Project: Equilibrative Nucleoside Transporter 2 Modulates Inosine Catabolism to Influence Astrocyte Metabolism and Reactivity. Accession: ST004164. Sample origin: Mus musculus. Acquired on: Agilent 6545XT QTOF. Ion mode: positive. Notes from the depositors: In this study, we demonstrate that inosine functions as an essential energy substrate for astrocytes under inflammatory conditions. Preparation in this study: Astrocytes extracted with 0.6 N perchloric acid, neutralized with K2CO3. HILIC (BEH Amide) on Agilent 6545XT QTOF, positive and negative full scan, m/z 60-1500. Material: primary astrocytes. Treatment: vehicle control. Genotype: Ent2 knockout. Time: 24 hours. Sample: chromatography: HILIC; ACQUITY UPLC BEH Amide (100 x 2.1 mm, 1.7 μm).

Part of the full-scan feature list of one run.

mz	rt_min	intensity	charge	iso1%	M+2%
55.054	9.89	3.1e2	-	-	-
128.070	9.89	2.5e2	-	-	-
139.075	9.90	3.6e2	-	-	-
130.159	9.92	3.7e2	-	-	-
122.096	9.92	2.7e2	-	-	-
147.169	9.93	3.0e2	-	-	-
212.095	9.97	5.8e2	-	-	-
130.142	9.97	3.7e2	-	-	-
119.087	9.97	2.9e2	-	-	-
78.985	9.97	1.0e3	-	-	-
84.045	9.98	3.0e2	-	-	-
320.874	9.99	3.1e2	-	-	-
182.081	9.99	3.0e2	-	-	-
137.097	10.00	3.3e2	-	-	-
130.159	10.00	3.2e2	-	-	-
143.154	10.00	2.5e2	-	-	-
176.092	10.01	3.5e2	-	-	-
165.054	10.01	2.8e2	-	-	-
91.054	10.05	4.7e2	-	-	-
153.091	10.05	3.3e2	-	-	-
100.075	10.06	3.0e2	-	-	-
337.140	10.07	2.6e2	-	-	-
109.064	10.08	4.1e2	-	-	-
155.070	10.08	3.3e2	-	-	-
183.101	10.10	3.9e2	-	-	-
130.159	10.10	3.2e2	-	-	-
123.116	10.10	2.6e2	-	-	-
125.071	10.12	2.9e2	-	-	-
114.091	10.12	2.3e2	-	-	-
250.986	10.13	3.3e2	-	-	-
79.054	10.14	4.5e2	-	-	-
139.075	10.14	3.4e2	-	-	-
182.082	10.14	2.5e2	-	-	-
84.045	10.15	4.5e2	-	-	-
116.071	10.16	3.1e2	-	-	-
243.218	10.17	8.0e2	-	-	-
143.154	10.18	3.3e2	-	-	-
147.169	10.21	2.9e2	-	-	-
127.074	10.22	3.6e2	-	-	-
125.071	10.22	2.5e2	-	-	-
138.951	10.22	3.2e2	-	-	-
165.054	10.23	2.3e2	-	-	-
55.054	10.24	3.3e2	-	-	-
111.080	10.26	5.1e2	-	-	-
73.084	10.27	2.6e2	-	-	-
124.076	10.29	3.0e2	-	-	-
77.038	10.30	5.5e2	-	-	-
153.138	10.31	3.4e2	-	-	-
123.054	10.31	2.8e2	-	-	-
55.054	10.31	3.6e2	-	-	-
155.069	10.33	3.6e2	-	-	-
250.987	10.34	3.7e2	-	-	-
129.101	10.35	3.1e2	-	-	-
320.873	10.40	3.0e2	-	-	-
413.264	10.40	2.6e2	-	-	-
138.950	10.41	2.4e2	-	-	-
194.117	10.41	1.0e3	-	-	-
147.169	10.41	3.6e2	-	-	-
137.096	10.44	3.5e2	-	-	-
235.060	10.46	5.1e2	-	-	-
122.096	10.46	2.8e2	-	-	-
130.159	10.46	3.4e2	-	-	-
139.075	10.48	3.6e2	-	-	-
182.081	10.49	2.9e2	-	-	-
84.045	10.49	2.7e2	-	-	-
121.101	10.50	4.7e2	-	-	-
165.054	10.50	2.6e2	-	-	-
130.142	10.52	3.6e2	-	-	-
79.054	10.53	3.0e2	-	-	-
425.361	10.53	2.7e2	-	-	-
73.085	10.54	2.7e2	-	-	-
195.138	10.54	2.7e2	-	-	-
147.168	10.55	3.3e2	-	-	-
447.344	10.56	2.4e2	-	-	-
375.097	10.56	3.5e2	-	-	-
125.095	10.56	3.1e2	-	-	-
85.910	10.59	9.6e2	-	-	-
320.873	10.61	2.7e2	-	-	-
125.071	10.62	2.8e2	-	-	-
119.087	10.63	2.6e2	-	-	-
123.055	10.63	2.3e2	-	-	-
100.076	10.66	2.9e2	-	-	-
413.265	10.66	3.3e2	-	-	-
330.231	10.66	3.1e2	-	-	-
155.070	10.68	2.5e2	-	-	-
130.159	10.70	3.6e2	-	-	-
124.076	10.71	3.3e2	-	-	-
152.070	10.71	3.0e2	-	-	-
73.085	10.73	2.7e2	-	-	-
430.159	10.73	2.7e2	-	-	-
84.045	10.76	3.2e2	-	-	-
128.070	10.76	2.7e2	-	-	-
127.074	10.78	4.0e2	-	-	-
153.138	10.79	3.3e2	-	-	-
153.091	10.80	3.8e2	-	-	-
123.117	10.80	3.1e2	-	-	-
109.064	10.81	3.8e2	-	-	-
155.069	10.81	3.1e2	-	-	-
182.081	10.81	2.6e2	-	-	-
125.071	10.83	2.8e2	-	-	-
137.097	10.85	3.7e2	-	-	-
122.096	10.85	3.6e2	-	-	-
100.076	10.86	3.4e2	-	-	-
165.054	10.86	3.1e2	-	-	-
413.265	10.88	3.6e2	-	-	-
138.951	10.88	3.2e2	-	-	-
184.073	10.88	3.0e2	-	-	-
101.060	10.89	4.5e2	-	-	-
108.044	10.89	2.8e2	-	-	-
109.064	10.91	4.6e2	-	-	-
250.987	10.91	3.2e2	-	-	-
79.054	10.92	3.7e2	-	-	-
139.075	10.93	3.4e2	-	-	-
129.101	10.93	2.5e2	-	-	-
107.086	10.96	3.1e2	-	-	-
447.342	10.98	2.6e2	-	-	-
82.998	11.01	2.7e2	-	-	-
111.080	11.02	5.1e2	-	-	-
138.951	11.02	2.4e2	-	-	-
127.074	11.04	2.9e2	-	-	-
152.070	11.05	3.2e2	-	-	-
165.054	11.06	3.6e2	-	-	-
125.071	11.06	2.6e2	-	-	-
430.160	11.06	2.3e2	-	-	-
123.116	11.06	3.2e2	-	-	-
320.874	11.06	2.6e2	-	-	-
109.064	11.08	3.6e2	-	-	-
359.123	11.09	6.7e2	-	-	-
153.138	11.09	3.2e2	-	-	-
84.045	11.09	3.0e2	-	-	-
182.081	11.12	2.8e2	-	-	-
138.952	11.13	3.8e2	-	-	-
139.075	11.13	3.6e2	-	-	-
180.998	11.14	5.5e2	-	-	-
136.062	11.14	3.9e2	-	-	-
184.073	11.16	2.5e2	-	-	-
100.076	11.16	2.9e2	-	-	-
153.091	11.20	3.4e2	-	-	-
391.283	11.21	2.5e2	-	-	-
225.131	11.21	7.6e2	-	-	-
79.054	11.22	3.4e2	-	-	-
70.065	11.23	3.7e2	-	-	-
55.054	11.26	4.1e2	-	-	-
108.044	11.26	3.1e2	-	-	-
121.064	11.26	3.0e2	-	-	-
127.074	11.29	3.2e2	-	-	-
123.116	11.29	3.0e2	-	-	-
108.080	11.29	2.6e2	-	-	-
438.100	11.31	2.5e2	-	-	-
153.091	11.31	3.3e2	-	-	-
119.087	11.31	3.0e2	-	-	-
138.951	11.33	3.5e2	-	-	-
84.045	11.35	3.4e2	-	-	-
125.095	11.35	3.2e2	-	-	-
320.873	11.36	3.9e2	-	-	-
183.101	11.36	2.7e2	-	-	-
149.024	11.37	7.4e2	-	-	-
104.071	11.38	1.4e3	-	-	-
421.328	11.38	6.4e2	-	-	-
111.044	11.39	3.2e2	-	-	-
449.358	11.40	4.4e2	-	-	-
413.265	11.41	4.7e2	-	-	-
391.283	11.41	2.6e2	-	-	-
437.097	11.42	1.2e3	-	-	-
427.377	11.43	5.7e2	-	-	-
436.112	11.44	4.7e2	-	-	-
447.343	11.45	5.6e2	-	-	-
156.139	11.45	5.2e2	-	-	-
153.138	11.45	3.4e2	-	-	-
399.346	11.46	6.8e2	-	-	-
128.070	11.47	3.2e2	-	-	-
425.362	11.48	5.0e2	-	-	-
79.054	11.48	3.3e2	-	-	-
463.316	11.50	3.6e2	-	-	-
55.054	11.50	3.5e2	-	-	-
155.070	11.50	3.9e2	-	-	-
107.086	11.52	3.4e2	-	-	-
195.138	11.52	3.0e2	-	-	-
127.075	11.53	3.6e2	-	-	-
619.180	11.55	4.3e2	-	-	-
128.070	11.55	3.9e2	-	-	-
83.050	11.55	3.0e2	-	-	-
419.085	11.55	2.8e2	-	-	-
237.195	11.56	3.1e2	-	-	-
55.054	11.58	3.3e2	-	-	-
198.196	11.59	3.5e2	-	-	-
121.064	11.59	2.9e2	-	-	-
391.283	11.60	2.9e2	-	-	-
132.076	11.60	2.8e2	-	-	-
438.099	11.64	3.9e2	-	-	-
680.477	11.65	4.1e2	-	-	-
202.105	11.66	3.8e2	-	-	-
84.045	11.68	3.6e2	-	-	-
127.075	11.68	3.6e2	-	-	-
304.898	11.69	7.1e2	-	-	-
109.064	11.69	4.3e2	-	-	-
123.116	11.69	2.8e2	-	-	-
237.195	11.69	2.6e2	-	-	-
79.054	11.73	3.1e2	-	-	-
663.451	11.75	4.6e2	-	-	-
105.954	11.75	2.9e2	-	-	-
359.123	11.75	4.0e2	-	-	-
141.091	11.76	3.1e2	-	-	-
391.283	11.76	3.0e2	-	-	-
320.873	11.77	3.8e2	-	-	-
119.086	11.79	3.2e2	-	-	-
153.138	11.80	3.7e2	-	-	-
109.064	11.80	4.6e2	-	-	-
393.286	11.81	2.2e2	-	-	-
55.054	11.83	4.0e2	-	-	-
125.071	11.83	3.8e2	-	-	-
198.196	11.85	3.5e2	-	-	-
84.045	11.85	3.3e2	-	-	-
85.065	11.87	3.0e2	-	-	-
81.913	11.90	5.4e2	-	-	-
122.096	11.90	4.6e2	-	-	-
137.096	11.91	4.1e2	-	-	-
105.954	11.91	2.6e2	-	-	-
109.064	11.92	4.4e2	-	-	-
449.358	11.92	3.2e2	-	-	-
157.169	11.95	3.1e2	-	-	-
155.070	11.96	3.8e2	-	-	-
124.085	11.97	3.1e2	-	-	-
758.219	11.98	5.0e2	1	73	-
119.086	11.99	4.6e2	-	-	-
183.101	11.99	3.6e2	-	-	-
202.105	12.00	3.5e2	-	-	-
181.123	12.00	3.4e2	-	-	-
109.064	12.03	6.3e2	-	-	-
203.222	12.03	3.3e2	-	-	-
225.131	12.03	3.1e2	-	-	-
153.138	12.04	3.0e2	-	-	-
79.054	12.05	3.7e2	-	-	-
124.077	12.10	4.8e2	-	-	-
438.099	12.12	3.0e2	-	-	-
153.091	12.15	4.8e2	-	-	-
203.222	12.20	2.4e2	-	-	-
125.096	12.21	3.6e2	-	-	-
241.002	12.22	3.5e2	-	-	-
157.169	12.23	3.5e2	-	-	-
124.085	12.23	3.2e2	-	-	-
137.097	12.24	4.4e2	-	-	-
84.045	12.25	2.7e2	-	-	-
155.107	12.25	3.2e2	-	-	-
109.076	12.26	5.4e2	-	-	-
110.096	12.26	3.9e2	-	-	-
157.086	12.26	3.1e2	-	-	-
142.122	12.27	4.1e2	-	-	-
345.129	12.27	2.8e2	-	-	-
152.070	12.30	2.8e2	-	-	-
329.157	12.30	3.1e2	-	-	-
437.302	12.32	3.3e2	-	-	-
112.095	12.32	2.7e2	-	-	-
127.074	12.33	5.1e2	-	-	-
128.070	12.34	2.8e2	-	-	-
129.102	12.35	3.7e2	-	-	-
429.239	12.35	3.5e2	-	-	-
105.954	12.36	4.7e2	-	-	-
85.065	12.36	3.5e2	-	-	-
193.121	12.36	2.9e2	-	-	-
111.044	12.38	3.5e2	-	-	-
194.117	12.39	4.3e2	-	-	-
123.081	12.40	1.5e3	-	-	-
109.064	12.40	6.1e2	-	-	-
250.986	12.40	4.8e2	-	-	-
152.070	12.40	4.2e2	-	-	-
123.054	12.42	3.1e2	-	-	-
139.095	12.44	3.5e2	-	-	-
132.076	12.45	4.6e2	-	-	-
79.054	12.45	4.2e2	-	-	-
110.096	12.45	3.4e2	-	-	-
183.101	12.46	5.7e2	-	-	-
83.085	12.46	3.6e2	-	-	-
141.091	12.48	4.7e2	-	-	-
211.133	12.48	2.5e2	-	-	-
107.086	12.49	4.4e2	-	-	-
157.169	12.49	3.0e2	-	-	-
83.050	12.50	3.8e2	-	-	-
109.101	12.51	6.3e2	-	-	-
91.054	12.51	5.2e2	-	-	-
112.095	12.51	3.0e2	-	-	-
157.086	12.52	3.9e2	-	-	-
96.080	12.53	3.9e2	-	-	-
119.086	12.54	4.1e2	-	-	-
165.090	12.54	3.7e2	-	-	-
449.358	12.55	3.8e2	-	-	-
153.138	12.55	3.6e2	-	-	-
239.127	12.55	3.4e2	-	-	-
85.084	12.55	3.0e2	-	-	-
112.076	12.55	2.5e2	-	-	-
128.070	12.56	2.7e2	-	-	-
153.091	12.57	4.4e2	-	-	-
115.076	12.58	6.8e2	-	-	-
123.117	12.58	4.7e2	-	-	-
99.044	12.59	8.0e2	-	-	-
139.075	12.60	5.7e2	-	-	-
437.301	12.60	2.9e2	-	-	-
127.111	12.60	2.7e2	-	-	-
198.113	12.60	2.3e2	-	-	-
223.976	12.60	1.3e3	-	-	-
251.982	12.61	5.8e2	-	-	-
265.002	12.62	4.1e2	-	-	-
463.317	12.62	3.2e2	-	-	-
85.084	12.62	3.2e2	-	-	-
181.123	12.63	4.3e2	-	-	-
82.065	12.63	4.0e2	-	-	-
95.086	12.64	7.9e2	-	-	-
139.094	12.64	3.8e2	-	-	-
413.264	12.64	3.3e2	-	-	-
429.240	12.64	3.1e2	-	-	-
83.050	12.64	4.6e2	-	-	-
157.169	12.64	3.3e2	-	-	-
179.105	12.65	3.8e2	-	-	-
110.096	12.65	3.1e2	-	-	-
156.139	12.66	8.4e2	-	-	-
137.097	12.66	5.6e2	-	-	-
55.054	12.66	3.7e2	-	-	-
195.138	12.67	4.5e2	-	-	-
222.113	12.67	3.8e2	-	-	-
185.118	12.67	2.5e2	-	-	-
211.133	12.69	3.4e2	-	-	-
155.107	12.69	3.8e2	-	-	-
167.107	12.70	9.9e2	-	-	-
136.062	12.70	5.6e2	-	-	-
250.891	12.71	2.8e2	-	-	-
202.105	12.72	5.3e2	-	-	-
129.102	12.73	4.3e2	-	-	-
165.091	12.73	3.2e2	-	-	-
113.060	12.74	7.0e2	-	-	-
85.084	12.74	3.3e2	-	-	-
96.080	12.74	2.9e2	-	-	-
139.050	12.74	5.3e2	-	-	-
108.044	12.74	4.8e2	-	-	-
97.065	12.79	1.5e3	-	-	-
265.002	12.79	3.6e2	-	-	-
196.169	12.79	1.2e3	-	-	-
55.054	12.79	3.9e2	-	-	-
179.106	12.79	3.5e2	-	-	-
169.085	12.80	6.8e2	-	-	-
288.288	12.80	3.7e2	-	-	-
329.156	12.81	2.9e2	-	-	-
391.283	12.82	4.6e2	-	-	-
152.070	12.82	3.9e2	-	-	-
345.130	12.83	4.9e2	-	-	-
124.076	12.84	5.1e2	-	-	-
122.096	12.84	4.5e2	-	-	-
112.076	12.84	3.2e2	-	-	-
138.066	12.86	1.3e3	-	-	-
101.060	12.86	6.6e2	-	-	-
142.122	12.86	4.3e2	-	-	-
74.096	12.86	3.2e2	-	-	-
437.302	12.86	3.1e2	-	-	-
304.898	12.87	3.8e2	-	-	-
320.873	12.87	3.1e2	-	-	-
393.286	12.88	4.5e2	-	-	-
128.070	12.88	3.1e2	-	-	-
241.002	12.89	7.0e2	-	-	-
463.316	12.89	3.2e2	-	-	-
436.111	12.89	2.7e2	-	-	-
100.083	12.89	3.1e2	-	-	-
105.954	12.89	3.0e2	-	-	-
96.080	12.90	4.6e2	-	-	-
82.065	12.90	3.5e2	-	-	-
123.055	12.91	2.9e2	-	-	-
155.107	12.94	3.5e2	-	-	-
121.101	12.96	6.3e2	-	-	-
118.122	12.96	3.5e2	-	-	-
211.133	12.96	3.2e2	-	-	-
85.065	12.97	3.7e2	-	-	-
125.071	12.98	5.3e2	-	-	-
253.227	12.98	4.3e2	-	-	-
152.070	12.99	4.2e2	-	-	-
222.112	12.99	2.9e2	-	-	-
437.301	12.99	2.7e2	-	-	-
157.169	13.00	3.5e2	-	-	-
128.070	13.02	2.6e2	-	-	-
157.086	13.03	5.0e2	-	-	-
124.086	13.03	4.6e2	-	-	-
239.211	13.03	3.4e2	-	-	-
124.076	13.04	5.1e2	-	-	-
425.362	13.04	3.9e2	-	-	-
413.264	13.04	3.5e2	-	-	-
108.044	13.05	3.6e2	-	-	-
179.106	13.08	3.2e2	-	-	-
447.343	13.08	2.9e2	-	-	-
110.096	13.09	3.1e2	-	-	-
463.316	13.09	3.0e2	-	-	-
111.044	13.09	3.3e2	-	-	-
93.070	13.12	4.1e2	-	-	-
157.169	13.12	3.7e2	-	-	-
83.050	13.12	3.5e2	-	-	-
82.065	13.12	3.3e2	-	-	-
139.094	13.14	3.8e2	-	-	-
222.113	13.16	2.4e2	-	-	-
155.070	13.17	4.9e2	-	-	-
105.954	13.18	4.0e2	-	-	-
214.179	13.19	3.9e2	-	-	-
345.130	13.19	3.0e2	-	-	-
137.097	13.19	5.3e2	-	-	-
100.083	13.19	3.7e2	-	-	-
